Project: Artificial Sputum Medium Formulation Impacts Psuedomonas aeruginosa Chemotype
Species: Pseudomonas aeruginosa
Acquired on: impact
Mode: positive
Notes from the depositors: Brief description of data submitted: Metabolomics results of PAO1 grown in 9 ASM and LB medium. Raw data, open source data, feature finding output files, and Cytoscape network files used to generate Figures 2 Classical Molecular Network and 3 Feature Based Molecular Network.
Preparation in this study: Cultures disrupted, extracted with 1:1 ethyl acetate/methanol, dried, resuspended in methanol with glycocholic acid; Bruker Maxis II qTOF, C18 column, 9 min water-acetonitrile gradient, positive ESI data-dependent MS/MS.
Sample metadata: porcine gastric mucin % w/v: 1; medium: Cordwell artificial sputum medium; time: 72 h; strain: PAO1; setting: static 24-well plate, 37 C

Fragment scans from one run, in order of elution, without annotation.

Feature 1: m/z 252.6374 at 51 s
Product m/z & Relative \\
72.0798 & 20 \\
82.0513 & 25 \\
84.0482 & 30 \\
84.0817 & 117 \\
88.0378 & 22 \\
92.0590 & 22 \\
94.0414 & 39 \\
98.0615 & 19 \\
105.0713 & 19 \\
110.0714 & 19 \\
112.0737 & 19 \\
119.0346 & 42 \\
120.0837 & 36 \\
129.1022 & 196 \\
130.0846 & 34 \\
132.9556 & 71 \\
134.0586 & 23 \\
136.0375 & 74 \\
137.0457 & 999 \\
138.0497 & 167 \\
139.0855 & 110 \\
142.9578 & 46 \\
147.1123 & 23 \\
150.0926 & 22 \\
159.9370 & 22 \\
163.0840 & 28 \\
166.0873 & 21 \\
168.1236 & 40 \\
173.9574 & 21 \\
192.9597 & 29 \\
195.0772 & 21 \\
195.1115 & 60 \\
198.9240 & 21 \\
243.1667 & 40 \\
244.1750 & 26 \\
250.1194 & 31 \\

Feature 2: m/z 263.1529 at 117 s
Product m/z & Relative \\
70.0670 & 64 \\
77.0407 & 32 \\
84.0467 & 29 \\
84.0821 & 74 \\
86.0977 & 58 \\
98.0586 & 46 \\
98.9751 & 63 \\
99.9819 & 42 \\
100.0748 & 44 \\
100.9791 & 57 \\
102.9689 & 38 \\
103.0551 & 40 \\
104.0570 & 31 \\
107.0501 & 50 \\
108.0544 & 39 \\
112.0850 & 39 \\
113.0704 & 36 \\
116.0714 & 225 \\
120.0808 & 999 \\
121.0831 & 78 \\
127.0474 & 29 \\
129.0981 & 34 \\
130.0856 & 40 \\
138.0824 & 66 \\
138.1004 & 36 \\
142.0655 & 34 \\
145.0071 & 507 \\
147.1122 & 32 \\
151.0893 & 55 \\
154.0799 & 36 \\
156.0739 & 50 \\
163.0189 & 165 \\
163.1280 & 43 \\
165.1044 & 32 \\
204.9823 & 30 \\
231.1596 & 34 \\

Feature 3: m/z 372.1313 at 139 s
Product m/z & Relative \\
86.0417 & 23 \\
86.0963 & 32 \\
95.0616 & 23 \\
98.9743 & 28 \\
115.0873 & 27 \\
116.0707 & 28 \\
120.0799 & 27 \\
128.0691 & 22 \\
129.1013 & 24 \\
134.0871 & 21 \\
148.0684 & 27 \\
157.0998 & 25 \\
159.0929 & 78 \\
167.0481 & 27 \\
171.0758 & 25 \\
180.0768 & 28 \\
182.0824 & 43 \\
197.1275 & 57 \\
202.0465 & 34 \\
210.0775 & 583 \\
211.0852 & 999 \\
212.0903 & 112 \\
215.1376 & 46 \\
223.0893 & 25 \\
239.0867 & 27 \\
243.1331 & 29 \\
252.0903 & 33 \\
268.1298 & 24 \\
273.1700 & 22 \\
310.1059 & 46 \\
324.1907 & 45 \\
357.1093 & 38 \\
357.1371 & 25 \\
370.1132 & 25 \\
370.1497 & 30 \\
372.1310 & 548 \\

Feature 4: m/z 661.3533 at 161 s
Product m/z & Relative \\
70.0675 & 41 \\
84.0425 & 21 \\
84.0815 & 44 \\
86.0984 & 24 \\
116.0698 & 81 \\
129.1011 & 35 \\
183.1490 & 21 \\
197.1645 & 22 \\
199.1087 & 37 \\
213.1223 & 999 \\
214.1258 & 43 \\
227.1036 & 66 \\
229.1323 & 18 \\
240.1340 & 24 \\
244.1338 & 20 \\
258.1429 & 17 \\
272.1626 & 22 \\
276.1562 & 27 \\
300.1565 & 30 \\
326.2144 & 26 \\
341.1461 & 72 \\
426.2343 & 42 \\
428.2523 & 26 \\
429.2576 & 26 \\
430.2570 & 20 \\
454.2308 & 102 \\
455.2386 & 23 \\
472.2415 & 17 \\
499.2629 & 19 \\
541.8001 & 18 \\
543.2798 & 40 \\
544.3303 & 34 \\
628.3624 & 39 \\
638.3594 & 20 \\
656.3642 & 112 \\
657.3656 & 44 \\

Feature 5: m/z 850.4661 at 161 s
Product m/z & Relative \\
70.0672 & 39 \\
213.1218 & 941 \\
214.1255 & 86 \\
227.1021 & 103 \\
228.1338 & 78 \\
326.2038 & 41 \\
341.1453 & 413 \\
342.1454 & 55 \\
358.1722 & 135 \\
359.1801 & 32 \\
385.1750 & 34 \\
412.2545 & 40 \\
426.2352 & 181 \\
427.2353 & 36 \\
437.1973 & 44 \\
438.2056 & 43 \\
454.2302 & 513 \\
455.2340 & 175 \\
456.2404 & 32 \\
497.2729 & 36 \\
498.2797 & 32 \\
508.2516 & 67 \\
509.2390 & 51 \\
525.2686 & 284 \\
526.2700 & 121 \\
610.3558 & 117 \\
611.3590 & 45 \\
621.3243 & 164 \\
622.3206 & 53 \\
638.3505 & 999 \\
639.3558 & 273 \\
640.3599 & 45 \\
666.3466 & 307 \\
667.3506 & 110 \\
668.3542 & 41 \\
850.4697 & 275 \\

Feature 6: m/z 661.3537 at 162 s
Product m/z & Relative \\
70.0653 & 49 \\
84.0818 & 37 \\
86.0960 & 38 \\
116.0723 & 87 \\
120.0801 & 20 \\
129.1014 & 72 \\
147.1126 & 19 \\
201.1219 & 34 \\
211.1432 & 21 \\
213.1224 & 999 \\
214.1259 & 106 \\
227.1018 & 69 \\
229.1158 & 19 \\
240.1324 & 19 \\
244.1329 & 28 \\
245.0764 & 20 \\
245.1111 & 24 \\
258.1451 & 25 \\
315.1680 & 20 \\
341.1479 & 172 \\
342.1493 & 33 \\
343.1641 & 19 \\
355.1586 & 20 \\
357.1758 & 20 \\
426.2350 & 54 \\
428.2534 & 36 \\
454.2304 & 108 \\
455.2372 & 52 \\
472.2052 & 22 \\
472.2464 & 20 \\
498.7506 & 53 \\
499.2586 & 19 \\
543.2793 & 74 \\
628.3608 & 40 \\
656.3600 & 100 \\
657.3648 & 31 \\

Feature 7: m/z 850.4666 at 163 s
Product m/z & Relative \\
70.0669 & 48 \\
116.0714 & 36 \\
157.1331 & 45 \\
199.1073 & 48 \\
213.1222 & 999 \\
214.1259 & 92 \\
227.1025 & 169 \\
228.1066 & 44 \\
299.1690 & 45 \\
326.2086 & 64 \\
341.1455 & 463 \\
342.1485 & 66 \\
358.1689 & 67 \\
412.1832 & 42 \\
426.2335 & 233 \\
427.2405 & 49 \\
454.2291 & 537 \\
455.2339 & 138 \\
497.2714 & 61 \\
508.2406 & 106 \\
525.2687 & 326 \\
526.2703 & 104 \\
527.2748 & 36 \\
551.2833 & 77 \\
552.2824 & 37 \\
610.3551 & 182 \\
621.3248 & 120 \\
622.3326 & 90 \\
638.3500 & 969 \\
639.3536 & 251 \\
640.3564 & 84 \\
666.3462 & 347 \\
667.3480 & 79 \\
668.3530 & 37 \\
735.4090 & 69 \\
850.4673 & 328 \\

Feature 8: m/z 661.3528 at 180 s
Product m/z & Relative \\
70.0649 & 122 \\
84.0806 & 31 \\
86.0962 & 39 \\
116.0699 & 28 \\
129.0981 & 29 \\
129.1461 & 26 \\
163.0577 & 32 \\
197.1614 & 32 \\
199.1080 & 26 \\
199.1804 & 33 \\
201.1260 & 62 \\
211.1423 & 39 \\
213.1214 & 999 \\
214.1250 & 143 \\
240.1367 & 42 \\
300.1606 & 61 \\
314.1393 & 38 \\
315.1629 & 36 \\
341.1457 & 129 \\
342.1469 & 27 \\
349.1820 & 26 \\
357.2142 & 33 \\
426.2337 & 26 \\
427.2401 & 30 \\
454.2300 & 140 \\
470.1840 & 27 \\
472.2404 & 68 \\
476.2832 & 27 \\
529.2933 & 27 \\
541.2940 & 28 \\
543.2833 & 50 \\
544.2864 & 54 \\
551.2808 & 38 \\
640.2911 & 29 \\
656.3544 & 72 \\
657.3602 & 28 \\

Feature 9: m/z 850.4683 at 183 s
Product m/z & Relative \\
116.0694 & 63 \\
213.1223 & 976 \\
214.1254 & 68 \\
227.1013 & 91 \\
244.0945 & 39 \\
326.2119 & 58 \\
341.1460 & 416 \\
342.1471 & 68 \\
358.1771 & 55 \\
359.1766 & 42 \\
426.2327 & 173 \\
427.2404 & 59 \\
437.2057 & 49 \\
454.2289 & 467 \\
455.2338 & 175 \\
456.2374 & 39 \\
490.2287 & 40 \\
497.2737 & 56 \\
508.2505 & 47 \\
509.2540 & 35 \\
525.2632 & 260 \\
526.2703 & 106 \\
527.2826 & 50 \\
551.2880 & 48 \\
552.2770 & 43 \\
621.3300 & 136 \\
622.3312 & 117 \\
638.3514 & 999 \\
639.3530 & 349 \\
640.3531 & 55 \\
666.3510 & 216 \\
667.3477 & 116 \\
735.4067 & 40 \\
787.8109 & 69 \\
829.8238 & 63 \\
850.4698 & 288 \\

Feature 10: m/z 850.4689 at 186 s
Product m/z & Relative \\
70.0665 & 72 \\
116.0744 & 51 \\
152.0553 & 41 \\
211.1432 & 82 \\
213.1226 & 999 \\
214.1271 & 150 \\
227.1036 & 119 \\
228.1332 & 44 \\
326.2059 & 39 \\
341.1432 & 489 \\
342.1481 & 89 \\
358.1776 & 38 \\
385.1715 & 52 \\
412.1854 & 54 \\
426.2345 & 208 \\
428.2126 & 40 \\
436.2281 & 38 \\
437.2059 & 51 \\
438.2011 & 41 \\
454.2321 & 415 \\
455.2328 & 189 \\
497.2729 & 45 \\
508.2478 & 121 \\
519.8849 & 66 \\
525.2710 & 357 \\
526.2746 & 101 \\
610.3572 & 147 \\
621.3240 & 58 \\
638.3524 & 702 \\
639.3532 & 168 \\
640.3484 & 65 \\
666.3485 & 224 \\
667.3502 & 126 \\
735.4073 & 61 \\
736.4114 & 54 \\
850.4653 & 341 \\

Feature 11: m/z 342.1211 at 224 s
Product m/z & Relative \\
90.0551 & 44 \\
93.0692 & 46 \\
107.0152 & 63 \\
107.0866 & 40 \\
110.1039 & 42 \\
129.0962 & 41 \\
134.0146 & 46 \\
136.0728 & 47 \\
146.0258 & 68 \\
181.1328 & 114 \\
182.0582 & 50 \\
182.0849 & 84 \\
183.0893 & 71 \\
196.0612 & 70 \\
197.0704 & 60 \\
205.1176 & 57 \\
208.0954 & 48 \\
209.0757 & 43 \\
210.0782 & 367 \\
211.0859 & 999 \\
212.0911 & 120 \\
216.9820 & 41 \\
221.0708 & 49 \\
222.0857 & 42 \\
223.0806 & 50 \\
226.9853 & 42 \\
240.0861 & 56 \\
241.9884 & 42 \\
254.1667 & 46 \\
279.0714 & 73 \\
282.1499 & 44 \\
287.0496 & 52 \\
298.1095 & 73 \\
323.1032 & 42 \\
328.1035 & 64 \\
342.1199 & 494 \\

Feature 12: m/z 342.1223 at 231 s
Product m/z & Relative \\
104.9940 & 21 \\
112.0418 & 24 \\
131.0659 & 29 \\
133.0489 & 24 \\
140.9963 & 20 \\
153.0891 & 27 \\
159.0583 & 37 \\
172.1639 & 23 \\
182.0832 & 61 \\
185.0442 & 22 \\
196.0665 & 39 \\
197.0703 & 37 \\
203.0795 & 59 \\
210.0787 & 272 \\
211.0858 & 999 \\
212.0896 & 89 \\
215.0806 & 29 \\
216.0830 & 25 \\
223.0599 & 20 \\
223.0884 & 26 \\
223.1403 & 23 \\
235.1237 & 22 \\
238.0782 & 20 \\
251.0828 & 34 \\
252.0911 & 63 \\
261.0120 & 22 \\
285.0835 & 23 \\
295.1429 & 24 \\
296.0897 & 27 \\
298.0712 & 65 \\
298.1101 & 69 \\
299.1121 & 51 \\
325.1213 & 22 \\
327.0953 & 85 \\
328.1048 & 50 \\
342.1216 & 291 \\

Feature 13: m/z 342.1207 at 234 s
Product m/z & Relative \\
70.0663 & 56 \\
84.0787 & 34 \\
98.9747 & 53 \\
110.0715 & 40 \\
127.0907 & 46 \\
131.0622 & 32 \\
146.0276 & 74 \\
147.0318 & 38 \\
155.0019 & 31 \\
164.9850 & 32 \\
182.0821 & 131 \\
187.0520 & 42 \\
194.1306 & 34 \\
195.1472 & 32 \\
197.0727 & 79 \\
198.0797 & 38 \\
203.0835 & 52 \\
210.0777 & 652 \\
211.0851 & 999 \\
212.0894 & 244 \\
221.8417 & 32 \\
223.0860 & 43 \\
237.0650 & 40 \\
252.0917 & 43 \\
260.9570 & 42 \\
298.0705 & 159 \\
298.1100 & 125 \\
299.1368 & 35 \\
300.1191 & 40 \\
325.1166 & 32 \\
326.1035 & 43 \\
326.1220 & 52 \\
327.0976 & 42 \\
328.1098 & 56 \\
329.1116 & 40 \\
342.1210 & 358 \\

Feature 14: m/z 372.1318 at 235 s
Product m/z & Relative \\
84.0816 & 32 \\
109.1000 & 22 \\
116.0546 & 20 \\
123.1159 & 24 \\
162.0822 & 36 \\
172.1347 & 19 \\
182.0837 & 120 \\
183.0941 & 27 \\
186.0305 & 21 \\
197.0689 & 74 \\
200.0802 & 35 \\
210.0771 & 530 \\
211.0861 & 999 \\
212.0897 & 107 \\
221.0664 & 22 \\
221.9802 & 23 \\
235.0248 & 20 \\
237.0617 & 29 \\
237.1025 & 20 \\
238.0719 & 34 \\
242.0957 & 21 \\
252.0890 & 26 \\
253.0939 & 28 \\
276.0772 & 20 \\
279.0985 & 20 \\
282.0995 & 21 \\
295.0829 & 22 \\
302.1593 & 19 \\
311.1019 & 22 \\
324.1169 & 19 \\
327.1083 & 19 \\
334.1504 & 19 \\
349.1824 & 19 \\
357.1033 & 20 \\
358.1175 & 56 \\
372.1339 & 620 \\

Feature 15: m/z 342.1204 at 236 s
Product m/z & Relative \\
86.0505 & 35 \\
104.9987 & 38 \\
131.0579 & 82 \\
159.0531 & 58 \\
159.0714 & 44 \\
170.0842 & 36 \\
179.0013 & 58 \\
181.0778 & 58 \\
182.0848 & 157 \\
183.0661 & 44 \\
185.0704 & 46 \\
187.0494 & 38 \\
197.0703 & 132 \\
202.1006 & 33 \\
203.0833 & 72 \\
206.1628 & 32 \\
210.0773 & 620 \\
211.0850 & 999 \\
212.0910 & 285 \\
213.0994 & 64 \\
230.0766 & 34 \\
233.1002 & 32 \\
237.0710 & 35 \\
243.1425 & 32 \\
252.0904 & 199 \\
260.9572 & 36 \\
285.0855 & 44 \\
298.0739 & 68 \\
298.1111 & 49 \\
298.1320 & 47 \\
298.1566 & 69 \\
299.1053 & 32 \\
326.1258 & 41 \\
327.0999 & 78 \\
328.1043 & 76 \\
342.1198 & 428 \\

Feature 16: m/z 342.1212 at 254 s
Product m/z & Relative \\
105.0474 & 21 \\
133.0599 & 20 \\
139.0049 & 18 \\
154.9277 & 22 \\
159.0523 & 22 \\
165.0462 & 18 \\
182.0815 & 114 \\
182.1520 & 21 \\
197.0663 & 54 \\
207.0572 & 114 \\
209.0734 & 45 \\
210.0783 & 601 \\
210.2589 & 23 \\
211.0851 & 999 \\
212.0886 & 130 \\
213.0988 & 33 \\
214.0309 & 22 \\
216.9495 & 30 \\
224.0848 & 19 \\
236.0930 & 18 \\
237.0916 & 32 \\
239.1727 & 19 \\
241.0610 & 20 \\
245.1330 & 21 \\
252.0907 & 21 \\
255.0334 & 20 \\
259.0873 & 19 \\
261.1239 & 19 \\
264.1265 & 22 \\
285.0981 & 18 \\
295.0618 & 20 \\
298.1042 & 29 \\
327.1001 & 77 \\
328.1057 & 82 \\
329.1101 & 26 \\
342.1199 & 644 \\

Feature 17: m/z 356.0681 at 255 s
Product m/z & Relative \\
70.0664 & 48 \\
98.9747 & 59 \\
110.0954 & 31 \\
128.0733 & 53 \\
134.0349 & 32 \\
141.1009 & 32 \\
179.0616 & 265 \\
180.0584 & 76 \\
181.0791 & 64 \\
186.0456 & 32 \\
187.8843 & 36 \\
188.0675 & 33 \\
199.0174 & 34 \\
207.0536 & 999 \\
208.0594 & 48 \\
211.0815 & 55 \\
219.0225 & 671 \\
220.0278 & 118 \\
222.0504 & 35 \\
225.0651 & 146 \\
226.0636 & 73 \\
236.0963 & 45 \\
237.0330 & 292 \\
237.0844 & 51 \\
238.0306 & 43 \\
238.0483 & 36 \\
244.0379 & 279 \\
253.0458 & 204 \\
255.0424 & 105 \\
256.9626 & 308 \\
257.9639 & 36 \\
262.0508 & 49 \\
263.0088 & 127 \\
269.0231 & 31 \\
272.9495 & 36 \\
282.2002 & 31 \\

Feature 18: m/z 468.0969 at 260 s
Product m/z & Relative \\
179.0609 & 16 \\
207.0547 & 223 \\
208.0560 & 33 \\
219.0221 & 127 \\
220.0262 & 14 \\
225.0649 & 121 \\
226.0703 & 17 \\
237.0340 & 65 \\
238.0337 & 12 \\
244.0379 & 193 \\
245.0414 & 18 \\
247.0467 & 999 \\
248.0518 & 33 \\
253.0439 & 136 \\
255.0443 & 10 \\
263.0125 & 62 \\
264.0161 & 14 \\
281.0219 & 37 \\
356.0680 & 11 \\

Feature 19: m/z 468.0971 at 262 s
Product m/z & Relative \\
207.0541 & 203 \\
208.0580 & 33 \\
219.0218 & 123 \\
220.0227 & 10 \\
225.0661 & 107 \\
226.0667 & 24 \\
237.0334 & 100 \\
244.0382 & 218 \\
245.0396 & 14 \\
247.0468 & 999 \\
248.0511 & 27 \\
253.0433 & 147 \\
255.0425 & 17 \\
262.0511 & 18 \\
263.0121 & 73 \\
265.0581 & 13 \\
281.0233 & 24 \\
356.0628 & 13 \\
399.0938 & 10 \\

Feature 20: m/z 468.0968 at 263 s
Product m/z & Relative \\
84.0433 & 16 \\
127.0402 & 11 \\
140.0667 & 11 \\
176.0689 & 12 \\
181.0761 & 12 \\
200.0688 & 11 \\
204.0434 & 10 \\
207.0540 & 183 \\
208.0533 & 15 \\
211.0870 & 23 \\
211.1517 & 12 \\
213.1124 & 10 \\
219.0235 & 126 \\
220.0229 & 30 \\
225.0632 & 92 \\
226.0683 & 10 \\
237.0342 & 53 \\
238.0315 & 13 \\
244.0371 & 174 \\
245.0387 & 20 \\
247.0466 & 999 \\
248.0518 & 32 \\
253.0432 & 111 \\
253.0784 & 11 \\
257.1294 & 11 \\
263.0124 & 54 \\
278.1428 & 13 \\
281.0273 & 46 \\
298.9842 & 11 \\
299.0364 & 11 \\
324.1278 & 10 \\
328.1122 & 17 \\
346.1849 & 12 \\
352.1235 & 13 \\
357.0690 & 11 \\
393.2949 & 11 \\

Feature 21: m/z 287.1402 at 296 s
Product m/z & Relative \\
91.0543 & 46 \\
100.9429 & 38 \\
105.0746 & 80 \\
110.0724 & 46 \\
120.0451 & 43 \\
124.0051 & 39 \\
145.0497 & 47 \\
147.1122 & 38 \\
158.0592 & 46 \\
159.0678 & 326 \\
160.0706 & 112 \\
172.0750 & 230 \\
172.9725 & 42 \\
173.0767 & 41 \\
174.0652 & 41 \\
174.0860 & 49 \\
174.9718 & 51 \\
175.0145 & 601 \\
175.0657 & 40 \\
176.0169 & 134 \\
184.1126 & 81 \\
188.0721 & 42 \\
200.1099 & 42 \\
212.1064 & 274 \\
213.1127 & 117 \\
216.1223 & 39 \\
228.2323 & 76 \\
231.0785 & 39 \\
241.2343 & 76 \\
248.1245 & 45 \\
250.0751 & 42 \\
261.1037 & 51 \\
268.0969 & 999 \\
269.1016 & 229 \\
270.1834 & 519 \\
271.1879 & 98 \\

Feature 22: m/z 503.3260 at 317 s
Product m/z & Relative \\
159.0673 & 13 \\
242.1544 & 27 \\
244.1687 & 999 \\
245.1721 & 159 \\
246.1753 & 20 \\
260.1632 & 679 \\
261.1670 & 131 \\

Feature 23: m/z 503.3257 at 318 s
Product m/z & Relative \\
159.0680 & 18 \\
242.1525 & 31 \\
244.1681 & 999 \\
245.1718 & 160 \\
260.1631 & 768 \\
261.1660 & 131 \\
262.1683 & 13 \\

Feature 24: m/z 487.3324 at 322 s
Product m/z & Relative \\
81.0334 & 31 \\
124.0907 & 53 \\
144.1107 & 27 \\
154.1406 & 44 \\
158.0587 & 36 \\
159.0580 & 38 \\
175.1093 & 26 \\
179.1068 & 34 \\
181.0651 & 25 \\
181.0864 & 32 \\
182.9682 & 32 \\
183.1491 & 27 \\
193.1226 & 32 \\
209.0719 & 175 \\
211.0833 & 26 \\
211.9856 & 26 \\
213.1633 & 25 \\
217.1348 & 29 \\
230.0386 & 32 \\
241.1922 & 27 \\
242.1527 & 39 \\
244.0515 & 27 \\
244.1683 & 999 \\
245.1727 & 124 \\
260.1656 & 96 \\
275.0940 & 36 \\
296.7209 & 70 \\
300.1154 & 101 \\
304.9731 & 27 \\
308.2594 & 28 \\
317.1649 & 34 \\
363.1035 & 35 \\
363.1548 & 38 \\
369.2616 & 29 \\
374.6570 & 29 \\
466.3979 & 37 \\

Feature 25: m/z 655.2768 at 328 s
Product m/z & Relative \\
272.1175 & 5 \\
307.0523 & 5 \\
315.1608 & 6 \\
333.1494 & 5 \\
336.1205 & 38 \\
337.1235 & 10 \\
342.3661 & 11 \\
378.2216 & 6 \\
433.2474 & 6 \\
470.1573 & 6 \\
471.1703 & 6 \\
489.6823 & 6 \\
496.9759 & 5 \\
502.0607 & 5 \\
507.0926 & 5 \\
517.6872 & 5 \\
537.2397 & 7 \\
567.9615 & 5 \\
596.2702 & 12 \\
655.2762 & 999 \\

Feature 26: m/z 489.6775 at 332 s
Product m/z & Relative \\
268.0968 & 210 \\
269.1003 & 37 \\
280.0656 & 46 \\
281.0695 & 12 \\
298.0776 & 45 \\
305.0812 & 156 \\
314.0871 & 130 \\
316.0827 & 16 \\
319.0960 & 334 \\
320.1004 & 52 \\
324.0540 & 28 \\
328.1018 & 230 \\
329.1050 & 17 \\
333.1118 & 999 \\
333.2997 & 14 \\
334.1152 & 92 \\
335.1184 & 12 \\
342.0710 & 14 \\
342.1165 & 388 \\
343.1205 & 46 \\
344.1162 & 20 \\
370.0963 & 52 \\
371.1034 & 21 \\
372.0977 & 12 \\
388.1045 & 14 \\
412.1089 & 27 \\
430.1178 & 13 \\
489.6785 & 140 \\

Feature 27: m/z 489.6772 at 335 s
Product m/z & Relative \\
268.0951 & 268 \\
269.0981 & 50 \\
280.0630 & 44 \\
281.0676 & 12 \\
298.0740 & 18 \\
305.0811 & 132 \\
314.0866 & 84 \\
315.0860 & 12 \\
316.0856 & 18 \\
319.0956 & 388 \\
320.1004 & 27 \\
321.0909 & 13 \\
324.0559 & 22 \\
325.0543 & 10 \\
328.1006 & 188 \\
329.1049 & 15 \\
333.1108 & 999 \\
334.1147 & 117 \\
335.1087 & 28 \\
336.1191 & 11 \\
342.0651 & 22 \\
342.1167 & 441 \\
343.1184 & 41 \\
370.0956 & 60 \\
388.1075 & 16 \\
412.1043 & 22 \\
489.6768 & 104 \\

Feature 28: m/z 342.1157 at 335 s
Product m/z & Relative \\
69.0683 & 48 \\
97.0658 & 66 \\
97.1030 & 39 \\
110.0703 & 40 \\
137.1317 & 59 \\
172.1093 & 41 \\
183.0701 & 71 \\
184.1107 & 95 \\
184.2057 & 108 \\
186.2204 & 366 \\
189.0051 & 68 \\
198.0854 & 37 \\
200.1999 & 234 \\
202.2187 & 60 \\
212.0841 & 38 \\
212.1036 & 104 \\
226.1185 & 50 \\
241.1015 & 38 \\
264.0005 & 43 \\
268.0372 & 41 \\
268.0962 & 825 \\
269.1016 & 152 \\
270.1099 & 48 \\
280.0745 & 38 \\
280.2657 & 66 \\
298.1120 & 53 \\
302.0817 & 51 \\
314.0879 & 38 \\
316.0885 & 37 \\
319.0907 & 40 \\
322.2173 & 49 \\
323.2215 & 44 \\
324.2300 & 38 \\
326.0409 & 73 \\
328.0258 & 56 \\
340.3578 & 999 \\

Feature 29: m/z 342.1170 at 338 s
Product m/z & Relative \\
67.0553 & 54 \\
69.0717 & 106 \\
72.0822 & 43 \\
83.0850 & 115 \\
84.0901 & 43 \\
85.0639 & 63 \\
87.0786 & 42 \\
98.9744 & 73 \\
141.0334 & 43 \\
142.0766 & 42 \\
155.1413 & 48 \\
159.0363 & 37 \\
159.0670 & 119 \\
175.0676 & 42 \\
179.1067 & 42 \\
184.1095 & 39 \\
184.2053 & 105 \\
186.2204 & 464 \\
187.2252 & 59 \\
189.0117 & 54 \\
198.0542 & 38 \\
198.1828 & 38 \\
200.2009 & 88 \\
202.2178 & 56 \\
268.0967 & 145 \\
269.1023 & 179 \\
280.0690 & 45 \\
280.2635 & 58 \\
285.1033 & 43 \\
288.1150 & 63 \\
298.1111 & 114 \\
314.0924 & 49 \\
323.1425 & 40 \\
326.0416 & 55 \\
328.0858 & 48 \\
340.3583 & 999 \\

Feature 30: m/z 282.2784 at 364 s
Product m/z & Relative \\
93.0691 & 63 \\
109.0670 & 51 \\
130.0603 & 55 \\
145.0513 & 51 \\
146.0589 & 101 \\
156.0794 & 257 \\
157.0863 & 56 \\
158.0606 & 73 \\
159.0683 & 188 \\
160.0737 & 72 \\
166.0646 & 89 \\
172.0764 & 250 \\
174.0543 & 172 \\
175.0604 & 167 \\
176.0718 & 57 \\
183.0667 & 129 \\
184.0757 & 999 \\
186.0561 & 66 \\
186.0923 & 127 \\
187.0988 & 56 \\
188.0707 & 187 \\
196.0759 & 227 \\
198.0897 & 85 \\
199.0628 & 74 \\
200.0683 & 128 \\
200.1078 & 63 \\
201.0765 & 90 \\
209.0871 & 78 \\
210.0892 & 74 \\
212.0700 & 148 \\
213.0825 & 54 \\
222.0852 & 52 \\
224.1021 & 86 \\
236.1094 & 55 \\
238.1214 & 95 \\
282.2805 & 106 \\

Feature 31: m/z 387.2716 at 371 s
Product m/z & Relative \\
114.0519 & 56 \\
118.9918 & 50 \\
135.9863 & 63 \\
139.0659 & 60 \\
159.0660 & 48 \\
160.1100 & 51 \\
173.1253 & 50 \\
179.1067 & 52 \\
181.0292 & 60 \\
184.0742 & 133 \\
186.0779 & 57 \\
193.1687 & 63 \\
202.1049 & 52 \\
211.1085 & 58 \\
227.1298 & 50 \\
232.9678 & 52 \\
233.1891 & 50 \\
239.0872 & 61 \\
275.7235 & 58 \\
281.0769 & 56 \\
311.0518 & 50 \\
387.2716 & 999 \\

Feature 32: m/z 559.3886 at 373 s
Product m/z & Relative \\
270.1834 & 233 \\
271.1875 & 65 \\
272.1994 & 999 \\
273.2032 & 193 \\
274.2069 & 20 \\
288.1947 & 824 \\
289.1982 & 192 \\
290.1999 & 15 \\
292.1656 & 17 \\
294.1834 & 16 \\

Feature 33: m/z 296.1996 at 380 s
Product m/z & Relative \\
95.0861 & 22 \\
110.0236 & 28 \\
126.0183 & 22 \\
126.0549 & 52 \\
136.0364 & 27 \\
138.0547 & 22 \\
144.0639 & 285 \\
146.0550 & 18 \\
155.0723 & 18 \\
156.0655 & 18 \\
158.1888 & 63 \\
159.0668 & 752 \\
160.0755 & 33 \\
164.0700 & 29 \\
168.0797 & 27 \\
172.0744 & 144 \\
173.0790 & 52 \\
183.0674 & 94 \\
184.0751 & 252 \\
184.1046 & 19 \\
185.0822 & 214 \\
186.0881 & 39 \\
186.2217 & 60 \\
196.0727 & 67 \\
198.0906 & 105 \\
199.0979 & 47 \\
210.0889 & 31 \\
211.0958 & 20 \\
212.1037 & 38 \\
224.1034 & 31 \\
225.1140 & 43 \\
240.1417 & 22 \\
252.1587 & 20 \\
256.9622 & 20 \\
280.1879 & 69 \\
296.1995 & 999 \\

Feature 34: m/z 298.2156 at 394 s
Product m/z & Relative \\
144.0661 & 8 \\
145.0523 & 7 \\
146.0605 & 6 \\
158.0591 & 19 \\
159.0674 & 398 \\
160.0732 & 47 \\
168.0802 & 17 \\
169.0843 & 11 \\
172.0749 & 274 \\
173.0810 & 73 \\
174.0858 & 6 \\
184.0750 & 149 \\
185.0806 & 187 \\
186.0869 & 98 \\
187.0899 & 8 \\
198.0909 & 26 \\
199.0979 & 10 \\
200.1054 & 10 \\
214.1228 & 6 \\
296.2004 & 15 \\
298.2157 & 999 \\

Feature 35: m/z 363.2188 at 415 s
Product m/z & Relative \\
71.0848 & 20 \\
73.0279 & 117 \\
77.0074 & 45 \\
78.0136 & 28 \\
85.1019 & 33 \\
86.9919 & 19 \\
105.0001 & 999 \\
106.0067 & 33 \\
106.9944 & 49 \\
107.0085 & 30 \\
130.0334 & 25 \\
133.0868 & 18 \\
149.1352 & 20 \\
153.1279 & 19 \\
159.0122 & 18 \\
172.0271 & 18 \\
177.0195 & 177 \\
182.0794 & 26 \\
184.0749 & 22 \\
185.2081 & 36 \\
187.2238 & 17 \\
195.0305 & 52 \\
219.1741 & 21 \\
222.1796 & 22 \\
245.0362 & 20 \\
252.1099 & 22 \\
259.0647 & 18 \\
267.0895 & 18 \\
273.2092 & 22 \\
286.1858 & 24 \\
288.2107 & 33 \\
315.0430 & 19 \\
324.3630 & 35 \\
325.3682 & 42 \\
361.3442 & 107 \\
363.2179 & 22 \\

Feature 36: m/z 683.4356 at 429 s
Product m/z & Relative \\
184.0721 & 12 \\
597.3224 & 5 \\
637.6985 & 11 \\
683.4346 & 999 \\

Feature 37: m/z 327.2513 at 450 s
Product m/z & Relative \\
84.0799 & 45 \\
85.0993 & 58 \\
97.1047 & 53 \\
98.9738 & 47 \\
121.0137 & 159 \\
126.0204 & 46 \\
137.0057 & 50 \\
146.0587 & 98 \\
159.0670 & 660 \\
160.0724 & 178 \\
165.1713 & 88 \\
171.8063 & 44 \\
172.0737 & 571 \\
173.0824 & 184 \\
175.0636 & 41 \\
176.0731 & 45 \\
176.9893 & 57 \\
183.0428 & 41 \\
184.0763 & 120 \\
184.2071 & 75 \\
185.0833 & 69 \\
186.2212 & 999 \\
187.2243 & 154 \\
190.0318 & 78 \\
198.0893 & 89 \\
200.1003 & 50 \\
202.0849 & 43 \\
204.0165 & 43 \\
213.1147 & 42 \\
238.1142 & 55 \\
253.1013 & 58 \\
256.1683 & 65 \\
269.0975 & 46 \\
298.1303 & 51 \\
327.2510 & 995 \\

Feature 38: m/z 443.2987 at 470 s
Product m/z & Relative \\
85.1008 & 29 \\
92.0590 & 21 \\
99.0884 & 35 \\
123.0784 & 36 \\
140.0686 & 26 \\
154.0492 & 23 \\
168.0797 & 24 \\
170.0923 & 25 \\
171.0356 & 25 \\
174.9889 & 21 \\
197.0811 & 42 \\
215.0751 & 26 \\
215.0938 & 22 \\
215.1471 & 23 \\
263.2371 & 22 \\
269.1394 & 25 \\
279.1721 & 35 \\
282.1737 & 24 \\
303.2222 & 26 \\
319.1970 & 24 \\
319.3001 & 21 \\
321.2021 & 23 \\
334.3576 & 25 \\
338.1827 & 21 \\
369.3106 & 22 \\
375.1759 & 21 \\
397.2896 & 21 \\
411.2098 & 28 \\
424.3271 & 44 \\
425.3268 & 52 \\
425.8022 & 25 \\
443.2968 & 999 \\

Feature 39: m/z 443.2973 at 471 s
Product m/z & Relative \\
104.9908 & 20 \\
116.0751 & 31 \\
124.0837 & 23 \\
125.0977 & 27 \\
127.0757 & 26 \\
155.0744 & 23 \\
167.0441 & 20 \\
181.1587 & 21 \\
184.0756 & 39 \\
233.0715 & 22 \\
233.1076 & 55 \\
236.0974 & 26 \\
253.0722 & 20 \\
272.0245 & 21 \\
294.2834 & 19 \\
299.2574 & 21 \\
319.1897 & 49 \\
321.2074 & 36 \\
337.2080 & 20 \\
339.2147 & 22 \\
371.1338 & 23 \\
371.2841 & 21 \\
399.2842 & 25 \\
424.3218 & 62 \\
425.2820 & 25 \\
443.2984 & 999 \\

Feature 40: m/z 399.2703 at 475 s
Product m/z & Relative \\
83.0869 & 39 \\
85.1008 & 45 \\
121.1030 & 37 \\
130.0514 & 42 \\
163.0216 & 30 \\
185.0760 & 32 \\
201.0745 & 29 \\
209.1188 & 33 \\
219.0649 & 36 \\
245.0958 & 29 \\
264.2650 & 66 \\
265.1046 & 34 \\
265.2688 & 32 \\
272.0887 & 45 \\
284.2636 & 30 \\
288.2011 & 29 \\
296.1632 & 32 \\
313.2049 & 51 \\
317.1795 & 33 \\
319.1960 & 64 \\
338.1104 & 34 \\
346.2672 & 48 \\
381.2313 & 34 \\
397.4084 & 32 \\
399.2704 & 999 \\
